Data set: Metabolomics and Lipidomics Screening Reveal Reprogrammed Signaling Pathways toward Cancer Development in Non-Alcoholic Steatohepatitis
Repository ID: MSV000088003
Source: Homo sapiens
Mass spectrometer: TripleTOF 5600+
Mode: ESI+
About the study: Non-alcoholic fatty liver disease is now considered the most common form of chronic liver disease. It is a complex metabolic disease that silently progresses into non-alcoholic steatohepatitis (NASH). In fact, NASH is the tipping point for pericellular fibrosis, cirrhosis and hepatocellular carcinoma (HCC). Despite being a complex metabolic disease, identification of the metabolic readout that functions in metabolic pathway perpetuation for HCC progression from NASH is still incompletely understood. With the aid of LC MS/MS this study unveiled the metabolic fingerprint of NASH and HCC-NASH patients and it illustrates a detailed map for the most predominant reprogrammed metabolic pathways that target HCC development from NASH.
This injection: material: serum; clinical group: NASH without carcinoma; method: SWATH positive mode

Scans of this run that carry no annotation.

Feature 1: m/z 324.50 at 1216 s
m/e	Relative intensity
106.087	675
112.896	391
147.082	473
281.248	848
282.251	440
283.263	410
304.300	999
309.236	440
317.119	579
321.245	490

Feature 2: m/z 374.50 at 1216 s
m/e	Relative intensity
129.053	297
149.021	999
163.074	345
241.183	245
355.087	438
360.361	369
361.220	308
363.314	310
366.295	518
367.307	321

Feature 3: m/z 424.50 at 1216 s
m/e	Relative intensity
59.059	338
112.894	463
133.083	684
239.148	999
385.325	356
407.333	903
409.269	430
413.284	528
415.239	554
418.311	334

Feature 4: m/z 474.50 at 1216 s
m/e	Relative intensity
283.177	233
294.318	321
312.325	199
341.017	183
445.122	183
448.319	169
466.330	999
467.332	432
468.346	266
468.393	142

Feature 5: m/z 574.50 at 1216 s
m/e	Relative intensity
371.229	331
496.412	333
550.384	441
550.633	302
552.404	234
556.438	773
557.435	234
560.361	324
562.327	999
563.330	290

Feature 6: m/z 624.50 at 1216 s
m/e	Relative intensity
355.069	709
356.071	272
545.348	318
600.466	413
601.475	241
609.462	244
610.186	999
611.183	711
612.181	416
621.393	639

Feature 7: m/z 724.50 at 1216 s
m/e	Relative intensity
184.072	878
185.075	77
682.463	55
703.573	999
704.574	467
705.570	147
707.433	63
709.442	169
710.451	60
716.511	71

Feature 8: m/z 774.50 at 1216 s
m/e	Relative intensity
184.074	773
754.523	114
756.554	440
757.549	191
758.562	235
759.571	152
760.584	999
761.587	467
762.589	166
768.585	164

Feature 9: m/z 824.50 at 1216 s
m/e	Relative intensity
184.072	381
804.570	71
806.571	999
807.574	565
808.576	261
810.605	446
811.607	295
812.611	202
818.509	74
820.529	111

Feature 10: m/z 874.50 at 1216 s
m/e	Relative intensity
548.347	999
576.342	694
600.493	641
627.516	517
855.534	643
856.540	802
857.605	523
868.489	750
869.582	610
870.527	506

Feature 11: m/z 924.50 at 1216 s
m/e	Relative intensity
548.343	999
562.327	764
694.367	719
741.531	699
812.282	618
900.534	960
907.677	603
908.265	820
921.477	973
922.016	853

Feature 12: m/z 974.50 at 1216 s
m/e	Relative intensity
546.329	991
548.349	999
562.335	571
576.353	933
824.559	528
902.215	583
960.140	688
966.668	889
968.678	717
972.003	516

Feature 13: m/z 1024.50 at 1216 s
m/e	Relative intensity
548.341	740
562.332	696
576.352	972
1002.396	857
1003.722	638
1012.562	855
1016.345	927
1016.743	999
1021.448	572
1022.346	716

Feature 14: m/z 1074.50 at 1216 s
m/e	Relative intensity
576.348	799
741.554	545
798.522	999
884.252	506
926.245	518
1051.353	674
1054.824	552
1055.752	491
1067.634	871
1070.494	683

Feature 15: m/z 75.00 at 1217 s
m/e	Relative intensity
53.002	117
53.037	61
55.052	38
58.036	62
59.049	999
60.049	121
61.032	76
69.044	138
70.062	36
72.080	29

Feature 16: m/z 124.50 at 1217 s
m/e	Relative intensity
58.065	665
59.048	696
59.072	237
65.039	498
73.066	176
77.038	193
118.085	999
119.087	152
120.084	155
121.029	270

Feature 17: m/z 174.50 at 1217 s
m/e	Relative intensity
102.092	97
107.084	106
121.027	129
135.043	180
135.099	122
149.022	462
150.026	95
158.154	999
159.157	125
162.111	120

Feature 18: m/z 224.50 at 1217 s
m/e	Relative intensity
149.025	999
155.078	132
158.028	161
159.067	168
177.123	152
205.163	614
211.169	141
217.109	252
219.178	266
220.184	275

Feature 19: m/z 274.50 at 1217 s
m/e	Relative intensity
57.069	34
121.027	37
149.023	999
150.026	189
158.154	31
205.084	70
256.297	53
258.109	28
270.279	175
271.279	51

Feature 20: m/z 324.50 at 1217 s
m/e	Relative intensity
106.085	650
147.080	566
281.247	999
282.254	555
283.260	542
299.262	627
301.141	492
304.298	887
317.111	955
321.242	478

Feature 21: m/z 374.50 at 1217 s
m/e	Relative intensity
112.894	385
149.022	785
163.074	348
199.921	320
353.268	316
361.216	350
366.296	999
367.300	404
371.234	370
371.305	302

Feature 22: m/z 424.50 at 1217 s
m/e	Relative intensity
133.087	352
149.025	390
239.150	999
399.279	485
403.294	424
407.336	350
408.335	341
411.271	342
415.247	514
421.306	355

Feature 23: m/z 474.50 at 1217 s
m/e	Relative intensity
283.177	267
294.317	254
312.329	137
341.020	188
375.173	143
445.120	183
466.330	999
467.337	274
468.344	158
468.383	265

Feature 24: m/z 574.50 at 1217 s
m/e	Relative intensity
371.227	318
496.416	389
517.354	257
550.380	579
551.384	441
556.436	731
560.366	281
561.365	261
562.330	999
563.332	316

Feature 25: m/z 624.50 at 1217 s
m/e	Relative intensity
355.068	591
540.442	363
545.349	611
546.350	255
600.466	377
610.183	999
611.186	513
612.181	429
613.183	277
621.394	437

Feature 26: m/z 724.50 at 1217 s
m/e	Relative intensity
184.074	857
185.076	78
682.451	58
703.575	999
704.577	554
705.570	110
706.580	49
709.455	171
710.454	91
718.573	51

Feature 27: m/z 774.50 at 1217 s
m/e	Relative intensity
184.074	728
754.513	101
756.552	349
757.555	184
758.565	231
759.578	136
760.584	999
761.588	507
762.593	150
768.583	121

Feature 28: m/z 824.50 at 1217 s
m/e	Relative intensity
184.072	432
804.557	97
806.570	999
807.567	569
808.570	271
809.571	96
810.595	468
811.599	281
812.604	149
822.535	102

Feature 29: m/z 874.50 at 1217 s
m/e	Relative intensity
548.345	687
599.516	538
604.479	703
627.537	581
850.570	676
852.580	566
855.550	999
856.556	679
864.532	606
868.640	681

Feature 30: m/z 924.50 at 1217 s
m/e	Relative intensity
548.353	999
562.326	768
627.537	706
628.536	642
662.421	571
750.327	582
810.281	653
908.256	715
920.511	617
921.515	877

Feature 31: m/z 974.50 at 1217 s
m/e	Relative intensity
548.346	999
562.336	861
576.347	767
798.532	632
844.504	617
960.157	822
962.463	788
966.651	628
967.618	659
968.692	798

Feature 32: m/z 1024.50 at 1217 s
m/e	Relative intensity
546.345	369
548.346	952
549.345	456
562.332	652
576.343	999
741.526	481
798.533	624
844.552	384
928.202	541
942.199	646

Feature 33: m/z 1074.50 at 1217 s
m/e	Relative intensity
548.349	963
562.320	634
1055.712	596
1057.557	597
1058.604	501
1061.743	598
1065.923	972
1067.648	999
1069.919	600
1071.648	504

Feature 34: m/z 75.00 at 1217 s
m/e	Relative intensity
50.012	43
53.002	176
53.039	57
55.053	54
57.037	50
59.050	999
60.050	104
61.030	101
69.045	118
73.067	67

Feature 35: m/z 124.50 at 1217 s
m/e	Relative intensity
58.065	680
59.049	636
59.071	137
61.066	138
65.039	330
72.080	119
73.064	130
77.040	143
118.085	999
121.028	241

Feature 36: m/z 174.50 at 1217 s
m/e	Relative intensity
102.094	148
135.046	221
135.108	102
149.024	455
158.098	118
158.156	999
159.159	152
162.118	140
163.126	108
170.101	127

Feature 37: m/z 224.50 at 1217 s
m/e	Relative intensity
141.003	168
149.025	999
159.067	180
177.057	172
177.128	164
205.158	598
214.090	206
217.114	191
219.177	218
220.183	266

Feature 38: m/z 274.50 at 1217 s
m/e	Relative intensity
57.070	37
121.029	30
149.024	999
150.027	118
158.156	29
205.087	64
256.301	56
270.280	163
271.281	41

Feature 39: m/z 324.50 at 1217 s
m/e	Relative intensity
106.085	455
147.081	374
281.245	999
282.251	346
283.260	593
299.258	323
301.144	477
304.299	662
317.113	680
321.236	358

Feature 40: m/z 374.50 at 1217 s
m/e	Relative intensity
149.022	999
163.075	335
195.121	381
199.927	370
351.196	297
360.360	364
365.297	394
366.296	838
367.304	304
368.311	332

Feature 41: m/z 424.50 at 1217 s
m/e	Relative intensity
112.898	468
133.086	494
149.024	299
239.151	999
341.021	282
403.262	295
407.349	349
411.280	299
418.300	291
419.220	532

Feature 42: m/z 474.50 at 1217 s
m/e	Relative intensity
283.177	387
294.318	260
312.327	160
341.020	203
429.096	129
445.123	259
446.125	126
466.330	999
467.330	319
468.383	518

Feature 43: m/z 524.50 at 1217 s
m/e	Relative intensity
104.106	181
184.074	425
487.299	161
504.312	100
507.358	213
508.377	407
509.378	205
510.393	999
511.397	368
512.411	157

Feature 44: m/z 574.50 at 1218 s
m/e	Relative intensity
371.232	300
403.147	290
496.423	368
550.382	434
550.627	334
551.397	299
556.445	637
560.370	343
562.330	999
563.329	465

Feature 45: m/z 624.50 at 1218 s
m/e	Relative intensity
355.070	685
540.450	439
545.354	318
575.256	266
600.472	407
610.188	999
611.183	527
612.182	542
613.195	320
621.399	464

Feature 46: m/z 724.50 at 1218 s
m/e	Relative intensity
184.075	873
185.078	63
682.466	59
703.578	999
704.582	525
705.577	196
709.456	191
710.453	75
711.474	75
716.538	62

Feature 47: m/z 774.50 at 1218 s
m/e	Relative intensity
184.073	812
756.551	383
757.552	174
758.571	298
759.563	123
760.585	999
761.590	484
762.592	150
768.580	183
769.585	102

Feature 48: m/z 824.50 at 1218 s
m/e	Relative intensity
184.073	415
804.548	65
806.572	999
807.573	536
808.573	251
810.595	419
811.610	280
812.599	203
820.519	98
822.545	71

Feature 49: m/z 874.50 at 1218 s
m/e	Relative intensity
548.351	862
576.338	532
599.503	920
625.520	553
851.556	813
855.557	599
857.571	999
870.531	627
871.528	675
872.552	751

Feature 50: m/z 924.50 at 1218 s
m/e	Relative intensity
548.341	631
562.326	585
627.542	673
908.245	655
911.605	630
918.464	770
919.418	585
920.456	999
921.998	952
922.672	547

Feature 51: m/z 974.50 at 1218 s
m/e	Relative intensity
548.339	807
549.335	831
562.323	691
910.242	563
956.156	999
957.424	962
957.975	485
963.578	487
966.708	840
968.695	779

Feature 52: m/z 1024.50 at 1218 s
m/e	Relative intensity
532.378	608
546.340	999
562.339	628
940.174	592
1006.122	550
1008.738	579
1017.795	617
1019.441	582
1019.559	582
1022.216	518

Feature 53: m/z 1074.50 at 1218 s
m/e	Relative intensity
546.331	573
548.342	999
562.333	798
576.348	755
930.196	680
944.195	829
1057.696	653
1057.774	580
1070.551	587
1071.501	730

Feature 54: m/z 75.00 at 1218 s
m/e	Relative intensity
53.002	204
53.040	46
58.024	48
59.050	999
60.051	74
60.081	37
61.034	149
69.045	132
70.065	88
73.067	38

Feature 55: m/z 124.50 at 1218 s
m/e	Relative intensity
58.066	324
59.051	568
59.072	225
65.040	215
67.056	103
73.067	208
91.056	146
108.082	103
118.089	999
121.032	210

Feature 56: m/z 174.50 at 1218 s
m/e	Relative intensity
57.070	140
102.092	201
105.071	128
133.066	190
135.044	208
149.023	451
150.028	130
158.155	999
159.159	132
170.098	177

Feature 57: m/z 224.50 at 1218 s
m/e	Relative intensity
121.030	145
133.099	123
149.024	999
159.069	199
177.129	204
203.147	124
205.158	539
217.110	184
219.174	211
220.181	231

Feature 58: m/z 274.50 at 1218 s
m/e	Relative intensity
57.070	35
121.027	29
149.023	999
150.026	107
158.156	22
205.084	62
256.299	53
270.279	156
271.285	32

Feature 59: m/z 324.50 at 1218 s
m/e	Relative intensity
106.088	638
112.897	377
147.083	406
281.250	999
283.264	571
299.263	408
301.148	465
304.303	619
317.117	574
321.237	462

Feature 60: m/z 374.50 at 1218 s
m/e	Relative intensity
112.898	394
149.025	999
195.125	385
353.268	427
363.243	301
365.280	387
366.301	894
367.300	346
368.321	316
371.238	287

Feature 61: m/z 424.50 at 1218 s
m/e	Relative intensity
89.060	176
112.897	241
133.086	229
239.149	999
387.299	232
401.270	248
406.272	188
407.334	422
412.324	212
419.215	196

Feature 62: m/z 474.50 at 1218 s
m/e	Relative intensity
283.178	431
294.316	348
341.016	184
429.087	183
445.117	245
451.362	178
466.331	999
467.334	279
468.389	591
469.382	179

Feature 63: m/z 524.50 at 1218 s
m/e	Relative intensity
104.106	220
184.073	434
375.172	99
487.297	179
507.361	231
508.376	395
509.378	200
510.392	999
511.397	382
512.412	181

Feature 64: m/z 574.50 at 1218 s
m/e	Relative intensity
371.232	259
403.145	401
496.423	366
550.380	453
550.631	369
556.444	599
557.449	271
560.371	312
562.330	999
563.326	350

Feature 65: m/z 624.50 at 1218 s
m/e	Relative intensity
355.070	601
540.450	380
545.355	301
575.261	349
600.474	277
610.189	999
611.185	673
612.185	411
613.195	400
621.404	537

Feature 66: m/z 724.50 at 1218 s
m/e	Relative intensity
184.073	831
185.075	65
702.550	74
703.575	999
704.580	515
705.567	172
706.536	73
709.450	165
710.457	62
716.529	44

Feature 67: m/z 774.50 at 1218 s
m/e	Relative intensity
184.073	793
756.556	400
757.554	215
758.569	238
759.570	104
760.589	999
761.590	520
762.584	147
768.583	185
769.576	99

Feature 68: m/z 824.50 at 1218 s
m/e	Relative intensity
184.072	367
806.571	999
807.579	563
808.579	227
810.601	426
811.602	308
812.610	139
813.620	79
820.536	96
822.525	77

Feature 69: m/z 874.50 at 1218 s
m/e	Relative intensity
562.327	673
599.497	728
602.484	801
627.529	601
799.565	575
854.606	659
855.574	720
858.512	999
866.564	897
870.512	685

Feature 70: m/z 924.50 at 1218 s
m/e	Relative intensity
548.352	890
562.328	853
627.542	998
628.545	662
676.414	538
706.388	600
868.251	722
909.525	999
911.586	799
920.509	604

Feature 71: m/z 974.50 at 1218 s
m/e	Relative intensity
548.348	765
562.340	999
563.328	712
576.343	720
953.469	722
958.172	986
963.473	552
964.162	728
966.709	521
967.698	753

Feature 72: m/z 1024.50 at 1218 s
m/e	Relative intensity
548.344	890
562.341	478
563.202	999
576.349	455
682.510	438
741.499	514
1002.657	533
1008.006	533
1010.703	503
1022.388	738

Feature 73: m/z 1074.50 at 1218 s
m/e	Relative intensity
562.331	621
576.340	603
741.557	580
820.543	545
825.493	544
926.221	907
1053.929	999
1055.934	539
1063.602	540
1068.692	541

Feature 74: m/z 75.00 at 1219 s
m/e	Relative intensity
53.003	162
55.054	24
56.051	23
59.050	999
60.049	73
61.030	101
69.045	209
70.067	78
72.042	25
72.082	28

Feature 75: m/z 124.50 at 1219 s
m/e	Relative intensity
58.066	592
59.050	729
59.072	251
65.039	351
73.065	160
91.054	124
118.087	999
119.089	143
121.031	197
122.098	162

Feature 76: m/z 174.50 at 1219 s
m/e	Relative intensity
73.064	134
102.089	167
135.042	183
135.104	107
149.023	436
158.094	228
158.154	999
162.113	145
167.088	136
170.095	113

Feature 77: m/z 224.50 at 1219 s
m/e	Relative intensity
129.069	146
141.001	155
149.023	999
159.065	275
177.052	178
205.155	652
207.161	185
217.106	174
220.181	248
222.111	157

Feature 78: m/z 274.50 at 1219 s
m/e	Relative intensity
57.070	35
121.027	36
149.022	999
150.025	132
158.152	26
205.084	65
256.298	73
270.279	143
271.281	33

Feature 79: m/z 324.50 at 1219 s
m/e	Relative intensity
106.088	409
112.895	462
147.081	425
263.237	361
281.250	999
283.266	482
299.264	376
304.301	439
317.115	590
321.243	638

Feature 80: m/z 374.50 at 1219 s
m/e	Relative intensity
149.024	999
195.122	483
333.292	342
355.074	346
357.271	267
363.309	302
365.148	330
366.302	643
368.312	277
371.245	279

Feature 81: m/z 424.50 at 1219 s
m/e	Relative intensity
89.060	172
112.897	235
133.088	175
185.119	999
239.151	858
315.252	180
400.343	199
401.265	336
407.332	401
413.248	225

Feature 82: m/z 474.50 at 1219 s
m/e	Relative intensity
133.087	161
283.178	498
294.318	263
341.016	296
429.094	199
445.121	321
451.362	211
466.329	999
467.333	307
468.388	740

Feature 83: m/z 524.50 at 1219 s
m/e	Relative intensity
104.106	221
184.074	459
375.173	119
487.298	161
507.357	215
508.375	362
509.374	195
510.391	999
511.395	341
512.409	178

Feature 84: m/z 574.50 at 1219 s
m/e	Relative intensity
371.227	235
403.144	386
496.419	282
550.380	515
550.629	244
552.398	218
556.438	487
560.370	308
562.325	999
563.328	298

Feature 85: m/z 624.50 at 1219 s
m/e	Relative intensity
355.069	574
540.449	305
545.355	316
575.258	453
600.466	303
610.182	999
611.184	667
612.183	480
613.202	431
621.392	432

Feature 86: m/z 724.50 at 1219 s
m/e	Relative intensity
184.073	876
185.076	79
703.573	999
704.571	528
705.578	185
706.550	66
709.445	217
710.452	78
711.462	58
716.541	75

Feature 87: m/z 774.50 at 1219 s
m/e	Relative intensity
184.072	689
756.549	377
757.549	193
758.567	293
759.563	145
760.580	999
761.583	502
762.587	178
768.575	154
772.573	100

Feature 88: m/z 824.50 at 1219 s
m/e	Relative intensity
184.075	379
806.573	999
807.577	491
808.583	228
810.603	416
811.616	280
812.612	174
818.513	101
820.521	80
822.538	87

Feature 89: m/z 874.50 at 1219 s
m/e	Relative intensity
577.520	999
603.533	463
650.481	398
850.621	388
850.799	472
851.785	437
855.566	356
856.552	853
858.547	369
871.616	405

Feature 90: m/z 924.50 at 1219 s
m/e	Relative intensity
548.349	479
562.331	594
627.536	778
764.296	473
900.653	471
908.276	517
908.524	455
910.268	538
910.549	671
922.658	999

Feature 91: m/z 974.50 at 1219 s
m/e	Relative intensity
676.405	593
951.592	644
958.130	999
959.409	528
959.597	586
960.148	739
960.379	528
962.160	797
967.692	682
968.542	530

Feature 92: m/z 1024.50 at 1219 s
m/e	Relative intensity
548.363	360
576.346	350
820.571	350
974.154	504
1002.666	387
1007.447	387
1010.715	999
1018.672	390
1019.355	390
1019.690	487

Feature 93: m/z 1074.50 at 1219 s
m/e	Relative intensity
548.347	999
562.316	517
576.335	620
1052.739	580
1055.201	576
1057.673	805
1061.820	578
1067.774	579
1067.970	515
1069.565	644

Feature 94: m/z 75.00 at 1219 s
m/e	Relative intensity
53.003	141
53.039	44
58.065	41
59.050	999
60.051	79
60.081	60
61.029	105
65.040	48
69.045	222
70.066	67

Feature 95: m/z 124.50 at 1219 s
m/e	Relative intensity
58.066	585
59.050	514
59.073	131
65.039	379
73.066	116
108.079	189
114.092	138
118.086	999
119.089	111
121.029	281

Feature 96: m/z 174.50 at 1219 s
m/e	Relative intensity
102.090	122
135.042	153
135.083	88
149.021	485
150.026	179
157.089	171
158.094	111
158.153	999
159.157	150
162.110	142

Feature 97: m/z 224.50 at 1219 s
m/e	Relative intensity
121.029	124
128.060	104
141.003	110
149.025	999
159.067	198
177.056	166
205.161	344
217.110	129
219.179	174
220.186	164

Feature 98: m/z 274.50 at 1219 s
m/e	Relative intensity
57.071	33
121.030	38
149.024	999
150.027	172
158.156	25
205.089	56
256.302	49
270.281	114
271.282	27

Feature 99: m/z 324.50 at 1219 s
m/e	Relative intensity
106.086	586
112.895	534
147.081	629
281.250	999
283.267	724
299.262	762
301.141	690
304.298	665
317.113	550
321.238	881

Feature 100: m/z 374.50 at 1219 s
m/e	Relative intensity
112.896	393
133.086	343
149.022	999
195.122	734
357.263	711
359.188	361
360.360	411
363.305	331
366.295	699
367.300	431
